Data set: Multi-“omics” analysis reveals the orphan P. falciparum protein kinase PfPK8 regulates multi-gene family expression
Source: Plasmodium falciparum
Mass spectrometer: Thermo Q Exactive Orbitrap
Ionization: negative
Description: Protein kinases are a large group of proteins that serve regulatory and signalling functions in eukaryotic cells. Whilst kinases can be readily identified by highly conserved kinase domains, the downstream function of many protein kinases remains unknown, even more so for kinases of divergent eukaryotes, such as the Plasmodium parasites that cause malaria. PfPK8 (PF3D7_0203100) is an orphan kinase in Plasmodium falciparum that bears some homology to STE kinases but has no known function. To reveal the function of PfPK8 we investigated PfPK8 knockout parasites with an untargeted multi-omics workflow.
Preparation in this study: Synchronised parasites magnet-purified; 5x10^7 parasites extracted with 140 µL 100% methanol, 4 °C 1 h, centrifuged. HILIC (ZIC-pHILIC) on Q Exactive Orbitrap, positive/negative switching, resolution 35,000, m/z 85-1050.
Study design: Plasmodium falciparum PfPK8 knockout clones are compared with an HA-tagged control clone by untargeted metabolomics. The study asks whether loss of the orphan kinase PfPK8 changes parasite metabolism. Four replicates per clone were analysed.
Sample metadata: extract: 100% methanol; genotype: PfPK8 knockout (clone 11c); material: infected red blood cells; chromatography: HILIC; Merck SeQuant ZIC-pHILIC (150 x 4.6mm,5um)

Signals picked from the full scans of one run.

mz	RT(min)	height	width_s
694.260	14.92	6.2e5	9
154.062	14.96	4.9e6	30
328.128	14.96	4.4e6	10
511.194	14.96	7.7e5	9
145.062	14.97	5.0e7	11
261.038	14.97	1.1e7	10
127.051	14.97	1.8e6	10
291.131	14.97	1.5e6	8
128.035	14.97	9.6e5	12
168.043	15.00	2.2e6	22
145.050	15.02	8.8e5	10
334.034	15.07	1.6e6	11
168.991	15.07	9.2e5	11
290.044	15.07	8.6e5	11
189.052	15.08	1.0e6	12
211.001	15.10	9.6e5	12
429.058	15.12	7.7e6	12
171.041	15.12	1.7e6	12
276.988	15.13	4.2e6	12
229.083	15.16	2.4e7	16
131.046	15.16	1.1e7	13
113.036	15.16	6.8e5	13
145.014	15.18	2.4e7	13
347.040	15.18	4.2e6	12
487.100	15.18	3.5e6	11
101.024	15.18	3.3e6	13
428.026	15.18	1.1e6	11
203.068	15.24	1.7e6	12
483.185	15.26	2.2e6	13
229.012	15.32	2.7e6	16
242.151	15.32	2.0e6	19
514.326	15.37	8.1e5	12
219.062	15.42	8.1e5	8
246.073	15.44	6.8e5	12
326.989	15.47	1.3e6	9
412.884	15.49	8.2e5	14
512.823	15.56	1.3e6	13
96.976	15.57	1.7e6	11
96.961	15.57	1.1e6	11
214.049	15.57	1.1e6	13
414.846	15.57	9.2e5	12
194.922	15.57	6.4e5	10
390.900	15.59	9.7e6	13
586.854	15.59	2.4e6	11
684.831	15.59	9.9e5	11
782.809	15.59	6.3e5	9
194.946	15.60	6.7e7	13
292.923	15.60	3.3e7	13
176.936	15.60	2.6e7	12
488.877	15.60	4.4e6	12
322.045	15.60	2.0e6	12
420.022	15.60	7.4e5	10
610.800	15.60	6.5e5	14
96.969	15.62	7.6e7	15
415.035	15.62	1.3e6	11
158.925	15.62	6.8e5	14
133.014	15.63	3.1e7	14
317.058	15.63	3.6e6	14
115.004	15.63	2.2e6	13
230.991	15.63	1.2e6	11
194.961	15.63	8.9e5	4
158.025	15.63	8.3e5	12
104.035	15.65	1.1e6	11
727.874	15.68	7.7e5	7
531.919	15.70	1.4e6	10
629.896	15.70	9.2e5	9
433.942	15.72	1.1e6	12
770.916	15.73	9.9e5	8
237.989	15.75	7.2e6	14
259.023	15.75	6.9e5	14
672.939	15.76	1.1e6	11
911.935	15.76	5.9e5	10
140.012	15.78	2.7e7	11
335.966	15.78	1.3e6	14
813.958	15.78	8.7e5	10
574.962	15.78	6.5e5	13
281.031	15.79	2.0e6	9
715.981	15.81	8.6e5	10
140.023	15.81	6.5e5	4
333.059	15.86	6.2e5	10
96.969	15.92	8.6e6	9
565.048	16.00	8.9e6	14
289.033	16.00	1.6e6	12
387.010	16.00	7.8e5	11
505.989	16.06	7.1e5	20
445.053	16.13	1.0e7	12
402.995	16.13	1.5e6	12
543.030	16.13	5.8e5	13
184.002	16.15	2.4e6	12
239.017	16.15	1.1e6	13
281.979	16.15	7.3e5	12
387.118	16.25	3.8e6	13
189.052	16.28	3.3e6	12
260.125	16.33	1.1e6	11
175.036	16.35	3.9e6	11
132.030	16.35	1.5e6	11
303.083	16.40	5.9e5	14
362.051	16.42	3.0e6	13
96.970	16.44	3.2e6	27
134.047	16.45	6.1e5	18
275.089	16.49	6.8e5	11
742.069	16.50	1.0e6	13
372.141	16.57	1.3e6	12
357.000	16.57	6.2e5	13
259.023	16.58	2.6e6	13
184.986	16.60	2.0e6	20
241.012	16.69	1.2e6	11
202.120	16.74	6.3e5	16
523.056	16.79	7.8e5	12
425.081	16.81	3.4e6	12
338.067	16.81	1.2e6	12
96.960	16.84	9.8e5	8
275.089	16.91	6.2e5	11
179.056	16.96	2.8e6	12
549.297	16.96	1.2e6	37
259.023	16.98	3.1e6	11
356.989	16.99	8.1e5	10
96.960	17.01	2.4e6	11
261.073	17.01	1.5e6	19
247.057	17.04	3.2e6	12
229.047	17.04	6.9e5	12
305.069	17.14	6.3e5	11
611.145	17.16	5.9e6	13
709.116	17.16	1.3e6	13
166.975	17.17	7.6e5	12
96.969	17.31	1.6e6	40
96.960	17.34	2.3e6	19
173.009	17.34	7.0e5	12
194.937	17.43	7.1e5	48
96.960	17.51	9.4e6	8
194.928	17.53	1.6e7	11
216.909	17.53	2.3e6	15
196.923	17.55	1.4e6	11
191.020	17.73	1.6e7	13
354.061	17.73	1.1e6	12
604.070	17.82	9.9e5	12
96.969	17.97	1.3e6	20
96.960	18.13	1.1e6	7
422.088	18.13	8.8e5	12
96.969	18.15	1.2e6	32
320.978	18.38	6.7e5	11
96.960	18.54	9.3e5	16
96.970	18.72	1.1e6	24
96.960	18.91	8.3e5	46
96.969	19.09	9.3e5	7
96.969	19.31	9.0e5	10
96.969	19.44	8.8e5	7
451.329	19.67	1.4e6	104
96.969	19.67	8.8e5	28
513.330	19.67	7.2e5	81
96.960	19.74	5.9e5	18
225.161	19.77	6.8e5	338
96.969	20.14	8.1e5	11
514.326	20.14	5.9e5	160
96.969	20.39	7.0e5	6
96.970	20.49	7.5e5	37
96.970	21.07	6.5e5	23
307.151	21.14	1.3e6	30
96.970	21.46	6.0e5	25
145.098	22.68	7.9e6	12
369.200	23.60	6.5e5	23
347.216	23.66	1.3e6	19
521.328	23.66	1.3e6	15
695.440	23.66	5.9e5	13
173.104	23.68	1.6e7	21
131.083	23.68	1.1e6	21
228.955	26.17	1.1e6	9
188.957	26.17	8.7e5	11
348.388	26.19	1.6e6	14
791.742	26.19	1.2e6	13
654.788	26.19	9.7e5	13
897.708	26.19	6.0e5	16
400.868	26.21	4.8e7	15
367.882	26.21	1.7e7	13
440.861	26.21	1.5e7	15
612.797	26.21	1.1e7	14
824.726	26.21	7.6e6	14
484.850	26.21	4.4e6	14
546.825	26.21	4.1e6	15
272.922	26.21	3.6e6	17
930.690	26.21	3.4e6	14
378.886	26.21	3.2e6	15
314.900	26.21	2.4e6	14
579.811	26.21	2.2e6	14
559.815	26.21	2.2e6	12
368.384	26.21	1.6e6	12
685.776	26.21	1.5e6	16
453.850	26.21	1.4e6	12
356.904	26.21	1.4e6	15
908.707	26.21	1.1e6	14
362.891	26.21	8.8e5	15
590.814	26.21	8.4e5	16
462.869	26.21	7.6e5	15
389.877	26.21	7.3e5	16
188.939	26.23	6.4e7	18
228.932	26.23	5.6e7	17
294.904	26.23	4.4e7	15
122.968	26.23	4.1e7	20
334.896	26.23	3.8e7	16
100.986	26.23	3.4e7	23
